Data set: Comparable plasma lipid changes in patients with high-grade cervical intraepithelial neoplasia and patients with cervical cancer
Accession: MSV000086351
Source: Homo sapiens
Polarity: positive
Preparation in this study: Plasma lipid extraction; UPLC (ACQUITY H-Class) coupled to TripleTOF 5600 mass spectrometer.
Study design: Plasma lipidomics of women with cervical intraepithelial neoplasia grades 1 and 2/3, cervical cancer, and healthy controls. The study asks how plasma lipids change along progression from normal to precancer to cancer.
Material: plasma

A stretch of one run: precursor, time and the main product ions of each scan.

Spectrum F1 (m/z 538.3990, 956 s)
(538.392 100),
(538.398 62),
(538.405 52),
(505.090 14),
(521.121 14),
(223.061 7),
(281.056 7)

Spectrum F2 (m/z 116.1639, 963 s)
(74.098 100),
(72.083 5)

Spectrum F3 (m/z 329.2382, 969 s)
(252.999 100),
(98.985 74),
(253.004 74),
(250.997 62),
(252.993 62),
(174.987 50),
(174.996 50),
(252.986 50)

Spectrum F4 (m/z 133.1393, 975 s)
(133.140 100),
(133.136 22),
(86.101 13),
(87.102 13),
(87.106 13),
(73.039 9),
(86.098 9),
(115.134 9),
(59.075 4),
(62.935 4)

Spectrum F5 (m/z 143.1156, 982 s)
(143.115 100),
(143.112 82),
(84.083 31),
(101.107 31),
(125.133 19),
(97.103 12),
(102.088 12)

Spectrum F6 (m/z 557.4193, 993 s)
(557.413 100),
(557.423 78),
(548.893 33)

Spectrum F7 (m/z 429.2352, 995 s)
(429.238 100),
(429.232 56),
(59.064 19)

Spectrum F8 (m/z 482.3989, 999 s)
(482.400 100),
(482.393 94),
(465.379 17),
(441.312 11),
(465.370 11)

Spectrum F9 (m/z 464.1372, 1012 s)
(464.137 100),
(447.125 84),
(447.116 77),
(447.134 72),
(447.098 39),
(431.090 34),
(431.084 28)

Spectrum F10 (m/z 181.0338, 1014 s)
(181.032 100),
(181.035 75),
(122.975 35),
(139.997 35),
(163.995 35),
(122.969 30),
(139.992 20),
(121.956 15)

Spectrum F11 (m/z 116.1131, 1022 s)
(74.098 100),
(72.082 5)

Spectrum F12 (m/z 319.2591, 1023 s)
(319.260 100),
(80.947 5),
(84.085 5)

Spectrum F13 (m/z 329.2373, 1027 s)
(329.235 100),
(252.998 58),
(98.984 50),
(174.994 50),
(251.002 41),
(174.991 25),
(176.994 25)

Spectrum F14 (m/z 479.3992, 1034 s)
(479.395 100),
(479.404 68),
(88.114 52),
(88.110 36),
(89.115 12)

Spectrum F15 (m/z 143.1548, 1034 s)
(143.153 100),
(143.156 100),
(101.107 37),
(84.084 25),
(84.079 12),
(101.036 12),
(102.092 12)

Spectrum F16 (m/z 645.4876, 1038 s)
(645.485 100),
(645.496 70),
(59.066 9)

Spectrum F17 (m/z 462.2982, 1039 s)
(445.110 100),
(445.122 90),
(445.101 31),
(429.080 30),
(429.089 30),
(445.140 27),
(429.100 27),
(341.013 17)

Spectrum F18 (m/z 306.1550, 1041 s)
(59.062 100),
(64.020 100),
(187.131 100),
(199.171 100),
(204.058 100),
(204.943 100)

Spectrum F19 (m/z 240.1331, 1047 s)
(240.131 100),
(240.135 84),
(180.026 46),
(127.084 38),
(179.024 31),
(180.980 23),
(137.998 15)

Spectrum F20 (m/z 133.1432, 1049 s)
(133.142 100),
(133.145 55),
(87.097 32),
(86.094 14),
(86.099 14),
(87.102 14),
(88.024 14),
(115.139 9),
(73.085 4),
(74.061 4)

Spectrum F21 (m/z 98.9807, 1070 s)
(98.978 100),
(54.986 27),
(54.993 22),
(71.014 11),
(58.066 11),
(57.074 5),
(58.075 5),
(72.051 5),
(81.068 5),
(81.074 5)

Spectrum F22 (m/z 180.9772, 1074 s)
(180.975 100),
(180.979 93),
(122.977 33),
(122.983 27),
(140.004 27),
(98.978 13),
(121.967 13),
(122.991 13),
(140.015 13),
(150.980 13)

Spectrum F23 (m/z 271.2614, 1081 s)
(271.261 100),
(57.070 5),
(59.067 5),
(159.142 5),
(165.091 5),
(170.100 5),
(184.108 5)

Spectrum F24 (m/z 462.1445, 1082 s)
(445.113 100),
(445.119 75),
(462.147 75),
(445.128 54),
(429.085 38),
(429.080 25),
(429.091 25),
(341.024 21),
(341.008 13)

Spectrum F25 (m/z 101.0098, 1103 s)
(59.068 100),
(59.061 76),
(83.000 76),
(55.063 24),
(60.045 24),
(60.081 24),
(74.049 24),
(74.096 24),
(101.010 24)

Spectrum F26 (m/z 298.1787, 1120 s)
(248.249 100),
(248.238 76),
(256.959 76),
(266.253 76),
(59.067 49),
(266.246 24),
(267.201 24),
(267.303 24),
(270.177 24),
(270.326 24)

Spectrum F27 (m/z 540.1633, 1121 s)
(540.160 100),
(540.167 93),
(283.047 22),
(495.883 22),
(507.090 22),
(523.126 22),
(224.065 15),
(284.048 15),
(477.880 15),
(477.985 15)

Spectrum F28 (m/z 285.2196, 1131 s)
(285.221 100),
(285.216 50),
(59.060 13),
(189.162 13),
(222.884 13),
(222.968 13),
(225.009 13),
(226.010 13),
(267.201 13)

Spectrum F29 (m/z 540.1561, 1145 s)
(540.159 100),
(540.153 51),
(523.144 21),
(523.118 15),
(477.866 10),
(495.876 10),
(507.105 10),
(518.672 5)

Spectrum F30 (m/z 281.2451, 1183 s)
(150.025 100),
(151.024 86),
(151.027 86),
(207.092 86),
(150.029 72),
(149.020 56),
(236.930 42),
(205.091 28),
(206.083 28)

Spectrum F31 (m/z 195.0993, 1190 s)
(89.062 100),
(113.072 64),
(133.088 64),
(59.053 32),
(136.050 32),
(136.061 32),
(136.923 32),
(150.921 32),
(151.092 32)

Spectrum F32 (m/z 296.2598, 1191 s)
(149.022 100),
(279.157 100),
(279.166 82),
(149.027 67),
(279.150 55),
(205.087 48),
(296.264 42)
